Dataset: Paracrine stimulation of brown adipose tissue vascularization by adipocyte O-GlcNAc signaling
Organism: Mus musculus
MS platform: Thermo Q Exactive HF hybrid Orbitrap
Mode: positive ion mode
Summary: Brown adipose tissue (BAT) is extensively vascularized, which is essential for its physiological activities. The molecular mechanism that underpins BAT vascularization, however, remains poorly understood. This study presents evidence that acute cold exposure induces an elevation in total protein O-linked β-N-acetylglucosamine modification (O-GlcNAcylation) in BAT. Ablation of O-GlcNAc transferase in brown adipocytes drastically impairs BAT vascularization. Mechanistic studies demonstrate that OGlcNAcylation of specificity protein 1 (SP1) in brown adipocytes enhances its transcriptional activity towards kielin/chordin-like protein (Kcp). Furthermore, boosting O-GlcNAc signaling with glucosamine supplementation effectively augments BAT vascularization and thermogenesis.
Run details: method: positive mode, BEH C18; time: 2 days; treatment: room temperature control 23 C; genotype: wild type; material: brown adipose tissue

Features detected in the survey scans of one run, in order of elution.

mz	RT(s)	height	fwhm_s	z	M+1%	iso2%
562.540	583	3.4e5	4	-	-	-
111.081	583	3.1e5	9	-	-	-
151.097	583	3.0e5	8	-	-	-
76.064	583	4.4e6	4	-	-	-
247.242	583	3.5e6	4	1	18	-
76.065	583	3.1e6	4	-	-	-
301.253	583	2.6e6	3	2	41	-
70.819	583	2.5e6	4	-	-	-
366.232	583	2.3e6	5	1	28	-
140.886	583	2.2e6	3	-	-	-
382.204	583	2.1e6	5	1	23	-
70.820	583	1.7e6	5	-	-	-
140.888	583	1.7e6	3	-	-	-
212.201	583	1.5e6	4	-	-	-
441.889	583	1.0e6	3	-	-	-
723.161	583	1.0e6	2	-	-	-
184.170	583	1.0e6	4	-	-	-
486.296	583	8.6e5	3	-	-	-
141.137	583	8.4e5	3	-	-	-
169.622	583	8.0e5	4	-	-	-
381.207	583	7.6e5	5	-	-	-
590.512	583	7.5e5	3	-	-	-
240.232	583	6.8e5	4	-	-	-
350.254	583	6.7e5	5	-	-	-
141.139	583	6.6e5	3	-	-	-
149.133	583	6.2e5	4	-	-	-
76.315	583	5.9e5	4	-	-	-
163.148	583	5.6e5	5	-	-	-
305.157	583	5.6e5	4	-	-	-
583.027	583	5.0e5	2	-	-	-
314.306	583	4.9e5	5	-	-	-
300.290	583	3.7e5	6	-	-	-
73.240	583	3.7e5	3	-	-	-
349.183	583	3.6e5	13	-	-	-
611.536	583	3.3e5	3	-	-	-
367.195	584	2.4e6	3	1	20	-
311.237	584	1.8e6	2	-	-	-
280.973	584	1.3e6	3	-	-	-
95.086	584	1.2e6	7	-	-	-
325.321	584	1.2e6	5	-	-	-
198.186	584	1.1e6	4	-	-	-
536.372	584	1.1e6	3	-	-	-
283.290	584	1.1e6	5	-	-	-
568.567	584	1.0e6	3	-	-	-
91.054	584	7.4e5	4	-	-	-
302.942	584	6.9e5	4	-	-	-
282.604	584	6.7e5	2	-	-	-
312.240	584	6.6e5	3	-	-	-
170.154	584	6.6e5	7	-	-	-
452.395	584	6.1e5	5	-	-	-
344.228	584	5.7e5	12	-	-	-
135.117	584	5.6e5	7	-	-	-
361.274	584	5.0e5	3	-	-	-
177.164	584	4.8e5	5	-	-	-
156.139	584	4.8e5	4	-	-	-
142.123	584	4.7e5	7	-	-	-
287.286	584	4.7e5	6	-	-	-
302.144	584	4.2e5	10	-	-	-
93.070	584	4.2e5	9	-	-	-
71.070	584	3.8e5	4	-	-	-
97.065	584	3.7e5	5	-	-	-
274.274	584	3.3e5	10	-	-	-
286.274	584	3.2e5	8	-	-	-
100.076	584	3.2e5	9	-	-	-
383.167	584	1.9e6	3	1	33	-
226.217	584	9.8e5	5	-	-	-
664.440	584	8.0e5	2	-	-	-
283.595	584	7.2e5	5	-	-	-
561.536	584	6.9e5	4	-	-	-
369.298	584	6.5e5	6	-	-	-
367.203	584	5.0e5	3	-	-	-
94.041	584	4.2e5	3	-	-	-
114.092	584	4.1e5	9	-	-	-
369.240	585	2.8e6	2	1	15	-
239.237	585	2.8e6	2	-	-	-
325.755	585	2.2e6	2	-	-	-
415.237	585	1.7e6	2	-	-	-
337.292	585	1.4e6	2	-	-	-
88.315	585	1.3e6	2	-	-	-
282.262	585	1.1e6	6	-	-	-
431.209	585	1.0e6	3	-	-	-
88.316	585	9.0e5	2	-	-	-
466.392	585	8.0e5	2	-	-	-
413.324	585	6.4e5	5	-	-	-
408.369	585	5.6e5	5	-	-	-
280.980	585	5.5e5	3	-	-	-
338.199	585	5.0e5	4	-	-	-
607.028	585	5.0e5	2	2	120	-
191.180	585	4.4e5	5	-	-	-
508.377	586	1.4e6	2	-	-	-
422.306	586	1.2e6	2	-	-	-
497.468	586	3.7e5	3	-	-	-
141.959	586	4.1e6	3	-	-	-
322.274	586	3.7e6	3	1	20	-
343.194	586	3.1e6	2	-	-	-
359.167	586	2.6e6	2	-	-	-
287.237	586	2.0e6	2	-	-	-
247.242	586	1.9e6	3	-	-	-
282.257	586	8.2e5	6	-	-	-
235.169	586	4.9e5	4	-	-	-
176.985	586	3.9e5	3	-	-	-
74.060	587	1.2e6	4	-	-	-
221.154	587	4.8e5	2	-	-	-
313.235	587	3.8e6	2	-	-	-
352.246	587	2.5e6	10	-	-	-
88.076	587	1.3e6	2	-	-	-
522.598	587	1.0e6	3	1	40	-
76.076	587	8.7e5	3	-	-	-
337.235	587	7.0e5	4	-	-	-
644.377	587	6.1e5	3	1	43	-
127.112	587	4.8e5	4	-	-	-
113.096	587	4.0e5	105	-	-	-
129.091	587	3.2e5	103	-	-	-
302.245	588	3.3e6	4	1	19	-
106.086	588	3.1e6	3	-	-	-
485.264	588	9.7e5	3	-	-	-
360.324	588	8.9e5	4	-	-	-
600.467	588	6.2e5	2	-	-	-
616.438	588	5.3e5	3	-	-	-
398.363	588	4.6e5	3	-	-	-
618.439	588	3.9e5	2	-	-	-
107.086	588	3.8e5	9	-	-	-
326.147	588	3.4e5	8	-	-	-
134.118	588	5.0e6	11	-	-	-
298.274	588	5.0e6	3	1	22	-
339.289	588	4.7e6	3	1	23	-
334.170	588	4.6e6	4	1	19	69
278.245	588	3.6e6	3	1	13	-
172.133	588	3.4e6	3	1	9	-
325.211	588	3.3e6	2	1	26	-
303.217	588	3.0e6	3	1	11	10
615.406	588	2.2e6	3	1	40	-
245.226	588	1.8e6	3	-	-	-
256.227	588	1.7e6	2	-	-	-
395.256	588	1.4e6	2	-	-	-
210.110	588	1.1e6	4	-	-	-
583.458	588	1.1e6	2	1	40	-
333.171	588	1.1e6	3	-	-	-
321.227	588	1.1e6	4	-	-	-
614.410	588	9.9e5	3	-	-	-
225.185	588	9.6e5	3	-	-	-
351.221	588	8.7e5	3	-	-	-
337.274	588	8.1e5	4	-	-	-
561.488	588	7.9e5	2	-	-	-
550.388	588	7.8e5	2	-	-	-
365.200	588	7.8e5	4	-	-	-
170.118	588	7.7e5	3	-	-	-
185.154	588	7.7e5	3	-	-	-
366.185	588	7.0e5	3	-	-	-
97.101	588	6.8e5	4	-	-	-
207.174	588	6.7e5	2	-	-	-
167.143	588	6.4e5	3	-	-	-
197.154	588	6.2e5	3	-	-	-
339.345	588	5.9e5	3	-	-	-
155.107	588	5.9e5	4	-	-	-
165.128	588	5.6e5	3	-	-	-
153.128	588	4.8e5	4	-	-	-
181.159	588	4.5e5	3	-	-	-
157.122	588	3.6e5	3	-	-	-
139.112	588	3.4e5	70	-	-	-
295.263	588	3.3e5	4	-	-	-
70.311	588	3.1e5	2	-	-	-
125.133	588	3.1e5	2	-	-	-
136.062	588	3.0e5	3	-	-	-
339.162	589	4.0e6	3	1	16	15
330.277	589	2.6e6	3	-	-	-
193.159	589	2.4e6	3	-	-	-
211.169	589	2.2e6	3	-	-	-
109.101	589	1.7e6	4	-	-	-
337.205	589	1.7e6	4	1	25	-
244.191	589	1.6e6	3	1	19	-
226.180	589	1.6e6	3	-	-	-
463.282	589	1.2e6	3	-	-	-
175.148	589	1.1e6	3	-	-	-
188.128	589	1.0e6	3	-	-	-
266.173	589	9.5e5	4	-	-	-
111.117	589	9.2e5	84	-	-	-
297.279	589	8.8e5	2	-	-	-
179.143	589	8.2e5	3	-	-	-
452.314	589	7.5e5	2	-	-	-
199.170	589	6.5e5	4	-	-	-
243.195	589	6.2e5	2	-	-	-
183.136	589	5.4e5	13	-	-	-
171.138	589	5.1e5	3	-	-	-
83.086	589	4.8e5	3	-	-	-
169.122	589	4.6e5	3	-	-	-
133.101	589	4.0e5	2	-	-	-
161.133	589	3.5e5	3	-	-	-
119.086	589	3.4e5	10	-	-	-
151.112	589	3.3e5	5	-	-	-
123.117	589	3.2e5	7	-	-	-
147.117	589	3.2e5	3	-	-	-
291.268	589	3.1e5	2	-	-	-
543.345	589	4.2e6	2	2	50	-
270.279	589	3.8e6	2	1	16	-
429.769	589	2.7e6	2	2	49	-
104.107	589	2.4e6	4	-	-	-
530.380	589	2.1e6	2	-	-	-
551.332	589	1.9e6	2	2	60	-
131.091	589	1.8e6	2	-	-	-
413.794	589	1.5e6	3	2	47	-
131.093	589	1.3e6	2	-	-	-
136.587	589	1.0e6	2	-	-	-
250.178	589	1.0e6	2	-	-	-
535.357	589	9.6e5	2	-	-	-
323.258	589	7.6e5	3	-	-	-
136.588	589	7.0e5	2	-	-	-
131.342	589	4.8e5	2	-	-	-
184.074	589	4.2e5	2	-	-	-
131.343	589	3.6e5	2	-	-	-
562.327	590	1.7e6	2	1	28	-
429.271	590	1.2e6	2	-	-	-
132.958	590	1.2e6	2	-	-	-
550.834	590	6.0e5	2	-	-	-
446.791	590	8.0e5	2	-	-	-
290.668	590	5.5e5	3	-	-	-
310.162	590	5.0e5	3	-	-	-
596.598	590	4.1e5	2	-	-	-
504.307	591	2.7e6	3	1	28	-
281.663	591	2.4e6	2	2	24	-
385.182	591	1.7e6	2	1	17	30
289.649	591	1.5e6	3	2	30	-
369.210	591	1.1e6	3	-	-	-
400.759	591	9.2e5	3	2	54	-
522.322	591	7.1e5	2	-	-	-
131.107	591	6.9e5	197	-	-	-
384.185	591	4.0e5	2	-	-	-
260.639	591	1.0e6	3	-	-	-
268.625	591	4.4e5	3	-	-	-
375.227	591	3.5e5	3	-	-	-
141.959	592	4.7e6	3	1	4	41
432.277	592	1.3e6	2	-	-	-
323.167	592	9.9e5	3	-	-	-
572.369	592	8.5e5	2	-	-	-
256.227	592	6.0e5	3	-	-	-
269.247	592	3.5e5	3	-	-	-
244.191	593	4.1e6	2	1	25	-
550.388	593	1.7e6	3	1	29	-
296.295	593	1.5e6	6	1	21	-
307.194	593	1.3e6	2	-	-	-
118.979	593	1.0e6	10	-	-	-
127.979	593	8.7e5	10	-	-	-
318.277	593	6.8e5	5	-	-	-
323.243	593	5.2e5	2	-	-	-
355.193	593	4.9e5	2	-	-	-
106.964	593	3.5e5	10	-	-	-
152.969	593	3.2e5	10	-	-	-
242.212	593	4.5e6	3	1	14	-
229.199	593	4.1e6	3	-	-	-
193.159	593	1.1e6	3	-	-	-
226.180	593	1.1e6	4	-	-	-
508.341	593	8.2e5	3	-	-	-
221.175	593	8.2e5	3	-	-	-
431.384	593	6.7e5	3	-	-	-
424.283	593	6.2e5	3	1	27	-
198.186	593	4.7e5	3	-	-	-
243.196	593	3.8e5	3	-	-	-
178.985	593	3.7e5	7	-	-	-
362.303	593	3.0e5	3	-	-	-
250.178	594	1.8e6	3	1	13	-
164.985	594	1.3e6	10	-	-	-
647.570	594	8.6e5	3	1	37	-
149.012	594	8.4e5	10	-	-	-
625.588	594	4.8e5	3	-	-	-
283.263	594	3.5e5	4	-	-	-
175.988	594	3.0e5	7	-	-	-
367.282	594	1.5e6	2	-	-	-
173.985	594	1.2e6	11	-	-	-
130.988	594	9.4e5	11	-	-	-
329.245	595	4.4e6	2	1	20	-
361.182	595	4.3e6	2	1	22	37
345.210	595	4.1e6	2	1	20	-
353.245	595	3.7e6	3	1	24	-
88.084	595	2.9e6	22	-	-	-
324.290	595	2.4e6	2	1	17	-
329.233	595	1.6e6	3	1	21	-
360.185	595	1.4e6	2	1	21	67
351.227	595	9.9e5	3	-	-	-
98.961	595	9.3e5	10	-	-	-
159.969	595	7.6e5	11	-	-	-
270.279	595	6.4e5	3	-	-	-
365.178	595	5.7e5	2	-	-	-
213.167	595	3.9e5	7	-	-	-
140.962	595	1.8e6	11	-	-	-
337.273	595	1.4e6	7	1	25	-
136.954	595	4.2e5	10	-	-	-
184.986	595	4.0e5	10	-	-	-
132.958	596	3.8e6	8	-	-	-
101.009	596	2.4e6	10	1	14	12
131.962	596	2.3e6	10	-	-	-
133.035	596	2.0e6	11	1	15	14
161.012	596	1.9e6	7	-	-	-
134.959	596	1.1e6	11	-	-	-
119.019	596	1.1e6	11	-	-	-
175.985	596	1.1e6	11	-	-	-
97.969	596	9.9e5	10	-	-	-
145.955	596	8.6e5	10	-	-	-
166.985	596	8.4e5	11	-	-	-
176.985	596	7.7e5	10	-	-	-
125.986	596	7.6e5	11	-	-	-
150.969	596	7.5e5	10	-	-	-
163.988	596	5.9e5	10	-	-	-
447.308	596	5.7e5	2	-	-	-
177.007	596	5.5e5	7	-	-	-
115.037	596	4.8e5	8	-	-	-
102.970	596	3.5e5	8	-	-	-
139.963	596	3.4e5	10	-	-	-
145.035	596	3.4e5	7	-	-	-
172.988	596	3.0e5	11	-	-	-
145.047	597	3.1e5	10	-	-	-
379.261	597	2.6e6	2	1	27	-
374.305	597	1.8e6	3	1	28	-
357.279	597	1.2e6	2	-	-	-
328.321	597	8.7e5	3	-	-	-
334.310	597	5.8e5	5	-	-	-
356.292	597	5.5e5	5	-	-	-
508.377	597	4.2e5	2	-	-	-
165.091	597	3.4e5	5	-	-	-
278.245	598	4.3e6	5	1	20	-
301.211	598	2.0e6	2	-	-	-
360.324	598	1.7e6	5	-	-	-
488.312	598	1.5e6	2	-	-	-
343.269	598	1.5e6	3	-	-	-
342.196	598	1.3e6	3	1	17	48
256.040	598	1.1e6	6	-	-	-
341.200	598	9.6e5	3	-	-	-
507.246	598	6.8e5	5	-	-	-
90.977	598	6.1e5	2	-	-	-
457.256	598	6.0e5	3	-	-	-
435.274	598	4.8e5	3	-	-	-
155.107	598	3.6e5	11	-	-	-
445.272	598	3.4e5	7	-	-	-
156.100	598	3.3e5	3	-	-	-
311.243	598	3.1e5	2	-	-	-
280.225	598	3.0e5	6	-	-	-
327.220	598	3.7e6	3	1	17	-
343.193	598	3.6e6	3	1	17	27
302.245	598	3.5e6	6	1	20	4
538.387	598	2.7e6	2	1	37	-
352.193	598	2.5e6	3	1	16	33
313.205	598	2.0e6	3	-	-	-
311.167	598	1.9e6	3	1	18	57
290.303	598	1.8e6	3	1	19	-
560.369	598	1.7e6	2	-	-	-
551.436	598	1.4e6	3	1	34	-
266.173	598	1.2e6	7	-	-	-
310.170	598	1.0e6	3	-	-	-
140.068	598	9.4e5	7	-	-	-
296.219	598	9.2e5	9	-	-	-
76.076	598	8.7e5	4	-	-	-
384.219	598	8.2e5	2	-	-	-
375.219	598	6.4e5	3	-	-	-
363.287	598	6.4e5	2	-	-	-
329.177	598	5.8e5	2	-	-	-
361.280	598	5.5e5	2	-	-	-
386.220	598	5.3e5	2	-	-	-
351.196	598	5.1e5	3	-	-	-
203.032	598	4.4e5	5	-	-	-
464.285	598	4.1e5	7	-	-	-
427.251	598	3.9e5	2	-	-	-
271.263	598	3.8e5	3	-	-	-
315.162	598	3.8e5	3	-	-	-
379.282	598	3.7e5	3	-	-	-
205.086	598	3.6e5	26	-	-	-
356.189	598	3.5e5	3	-	-	-
347.188	598	3.1e5	3	-	-	-
322.250	599	2.5e6	3	-	-	-
339.287	599	2.2e6	2	-	-	-
71.072	599	1.9e6	2	-	-	-
71.073	599	1.4e6	2	-	-	-
565.567	599	1.3e6	3	1	50	-
76.568	599	1.2e6	3	-	-	-
329.352	599	9.9e5	3	-	-	-
587.549	599	9.4e5	4	1	45	-
455.334	599	9.2e5	2	-	-	-
76.569	599	9.0e5	3	-	-	-
194.115	599	6.3e5	7	-	-	-
321.242	599	6.0e5	3	-	-	-
241.177	599	6.0e5	11	-	-	-
208.163	599	5.9e5	187	-	-	-
267.157	599	4.6e5	8	-	-	-
496.340	599	4.2e5	4	-	-	-
317.305	599	3.8e5	2	-	-	-
71.323	599	3.6e5	2	-	-	-
245.175	599	3.1e5	37	-	-	-
352.246	599	2.6e6	7	1	25	-
301.141	599	1.9e6	31	-	-	-
347.125	599	1.8e6	21	1	23	-
240.157	599	9.7e5	12	-	-	-
132.102	599	4.5e5	19	-	-	-
318.240	599	4.2e5	11	-	-	-
209.052	599	4.1e5	169	-	-	-
320.256	599	3.5e5	7	-	-	-
163.076	599	3.3e5	45	-	-	-
279.102	600	2.5e6	26	1	18	-
325.143	600	1.1e6	35	-	-	-
186.222	600	1.0e6	103	-	-	-
361.327	600	4.8e5	5	-	-	-
616.583	600	4.6e5	2	-	-	-
200.238	600	4.5e5	93	-	-	-
